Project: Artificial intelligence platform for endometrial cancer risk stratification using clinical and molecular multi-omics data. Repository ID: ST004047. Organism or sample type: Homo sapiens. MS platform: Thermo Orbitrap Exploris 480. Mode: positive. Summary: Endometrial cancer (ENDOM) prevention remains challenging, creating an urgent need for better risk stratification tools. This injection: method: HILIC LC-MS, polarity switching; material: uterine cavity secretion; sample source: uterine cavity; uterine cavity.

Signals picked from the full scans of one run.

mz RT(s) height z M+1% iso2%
654.968 72 1.3e6 - - -
284.331 72 1.2e6 - - -
113.046 72 6.5e5 - - -
460.312 72 5.9e5 - - -
247.156 72 4.6e5 - - -
771.526 73 3.8e6 2 73 -
106.086 73 2.8e6 - - -
227.212 73 1.4e6 - - -
278.197 73 1.1e6 - - -
112.051 73 7.5e5 - - -
552.357 73 7.1e5 - - -
808.057 73 6.3e5 - - -
693.477 73 6.1e5 - - -
651.535 73 5.9e5 - - -
608.132 73 5.9e5 - - -
176.092 73 5.3e5 - - -
149.071 73 5.1e5 - - -
175.097 73 5.0e5 - - -
70.065 73 4.9e5 - - -
639.412 73 4.3e5 - - -
434.286 73 4.2e5 - - -
476.285 73 4.1e5 - - -
534.885 73 3.8e5 - - -
520.362 74 2.9e6 - - -
97.040 74 2.9e6 - - -
134.081 74 2.2e6 - - -
649.912 74 1.8e6 1 34 -
641.924 74 1.2e6 2 106 -
88.076 74 1.1e6 - - -
71.106 74 1.1e6 - - -
544.381 74 1.0e6 - - -
177.066 74 9.3e5 - - -
109.059 74 7.6e5 - - -
514.687 74 7.0e5 - - -
136.039 74 6.7e5 - - -
118.086 74 4.6e5 - - -
130.086 74 3.1e6 - - -
210.185 74 1.2e6 - - -
393.210 74 1.2e6 - - -
116.071 75 1.9e6 - - -
71.050 75 1.5e6 - - -
332.208 75 8.9e5 - - -
575.467 75 8.3e5 - - -
765.459 75 7.2e5 - - -
181.097 75 6.1e5 - - -
135.044 75 4.8e5 - - -
341.266 75 4.3e5 - - -
296.099 75 4.1e5 - - -
268.105 75 3.8e5 - - -
148.097 76 2.3e6 - - -
154.050 76 2.2e6 - - -
520.697 76 1.9e6 3 57 -
280.212 76 1.8e6 - - -
650.414 76 1.4e6 - - -
641.454 76 9.2e5 - - -
137.071 76 8.5e5 - - -
544.716 76 7.2e5 - - -
666.963 76 5.1e5 - - -
97.076 76 5.0e5 - - -
204.105 76 4.3e5 - - -
290.269 76 2.2e6 1 23 -
147.076 76 1.5e6 - - -
102.055 76 1.0e6 - - -
87.055 76 5.4e5 - - -
317.056 76 4.6e5 - - -
675.978 77 5.0e6 2 49 -
246.153 77 3.2e6 - - -
630.934 77 2.9e6 - - -
854.569 77 2.4e6 1 65 -
275.049 77 2.3e6 - - -
663.933 77 1.0e6 - - -
516.301 77 7.6e5 - - -
88.051 77 5.0e5 - - -
747.531 78 4.9e5 - - -
515.021 78 4.9e5 - - -
81.045 78 4.1e6 - - -
110.071 78 3.0e6 - - -
805.033 78 7.2e5 - - -
106.040 78 6.4e5 - - -
310.201 78 4.9e5 - - -
667.429 78 4.8e5 - - -
285.124 78 4.8e5 - - -
816.590 79 1.7e6 - - -
886.631 79 6.4e5 - - -
300.092 80 1.2e6 - - -
547.219 80 1.0e6 1 56 -
416.285 80 7.8e5 - - -
256.300 80 5.2e5 - - -
472.275 80 4.2e5 - - -
175.050 80 2.1e6 - - -
84.045 80 1.2e6 - - -
165.066 81 9.8e5 - - -
663.457 81 7.0e5 - - -
559.056 81 6.4e5 3 121 -
860.615 82 1.4e6 1 51 -
315.134 82 1.1e6 - - -
73.496 82 9.6e5 - - -
362.151 82 8.2e5 1 38 -
814.569 82 6.2e5 - - -
390.260 82 5.2e5 - - -
844.619 82 4.1e5 - - -
916.569 82 4.0e5 - - -
697.489 82 4.5e6 2 86 -
858.600 82 2.3e6 1 59 -
535.038 82 2.2e6 3 81 -
671.925 82 1.5e6 2 55 -
652.947 82 1.4e6 - - -
490.459 82 1.2e6 - - -
183.077 82 1.0e6 - - -
812.555 82 7.9e5 - - -
73.552 82 7.6e5 - - -
510.400 82 7.6e5 - - -
830.069 82 6.2e5 - - -
619.491 82 5.6e5 - - -
846.635 82 4.4e5 - - -
686.448 82 4.1e5 - - -
793.539 83 2.9e6 2 67 -
796.524 83 7.6e5 - - -
85.029 83 5.0e5 - - -
416.257 84 7.5e5 - - -
774.542 84 2.3e6 1 48 -
372.244 84 6.8e5 - - -
286.311 84 5.0e5 - - -
818.606 85 5.0e6 1 54 -
282.279 85 4.4e6 1 22 -
522.338 85 6.2e5 - - -
364.342 85 4.7e5 - - -
433.284 86 2.7e6 1 24 -
161.092 86 1.9e6 - - -
438.342 86 1.1e6 - - -
228.269 86 5.4e5 - - -
572.334 86 4.7e5 - - -
415.254 86 3.9e6 - - -
144.066 86 2.8e6 - - -
804.528 86 1.6e6 - - -
409.183 86 1.6e6 - - -
780.591 86 1.0e6 1 45 -
466.374 86 4.5e5 - - -
937.687 86 3.8e5 - - -
788.556 87 2.4e6 1 55 -
885.554 87 6.2e5 - - -
192.087 87 6.1e5 - - -
443.298 87 5.9e5 - - -
649.425 87 5.9e5 - - -
569.314 87 5.4e5 - - -
81.045 88 3.3e6 - - -
665.423 88 1.6e6 - - -
753.476 88 1.2e6 - - -
817.592 88 9.6e5 - - -
826.544 88 6.8e5 - - -
842.531 88 4.0e5 - - -
856.583 88 2.6e6 1 50 -
460.311 88 1.9e6 - - -
85.175 88 1.8e6 - - -
437.235 88 1.7e6 - - -
541.262 88 1.7e6 - - -
577.371 88 1.6e6 1 43 -
822.639 88 1.4e6 1 61 -
797.501 88 1.3e6 1 50 -
548.364 88 1.3e6 - - -
872.555 88 1.2e6 1 59 -
300.290 88 1.0e6 - - -
92.734 88 1.0e6 - - -
186.222 88 9.0e5 - - -
753.562 88 8.9e5 - - -
85.287 88 8.8e5 - - -
525.288 88 7.4e5 - - -
862.629 88 6.9e5 - - -
805.535 88 6.8e5 - - -
1084.756 88 6.1e5 - - -
341.266 88 6.0e5 - - -
92.510 88 5.7e5 - - -
92.845 88 5.6e5 - - -
534.348 88 4.9e5 - - -
609.523 88 4.7e5 - - -
390.276 88 4.3e5 - - -
453.209 89 3.9e6 1 20 -
720.004 89 2.1e6 - - -
206.102 89 7.2e5 - - -
140.045 89 5.0e5 - - -
764.559 90 1.7e6 - - -
684.978 90 1.3e6 - - -
280.264 90 1.1e6 - - -
560.328 90 8.6e5 - - -
385.292 90 7.3e5 - - -
445.293 90 7.3e5 - - -
203.139 90 6.4e5 - - -
770.509 90 5.7e5 - - -
596.382 90 5.3e5 - - -
929.580 90 5.2e5 - - -
429.376 90 4.7e5 - - -
779.579 90 4.4e5 - - -
162.076 90 9.1e5 - - -
607.508 91 4.8e5 - - -
874.569 91 4.4e5 - - -
846.540 92 2.4e6 1 54 -
752.557 92 2.1e6 - - -
88.290 92 8.8e5 - - -
333.251 92 8.7e5 - - -
629.314 92 6.4e5 - - -
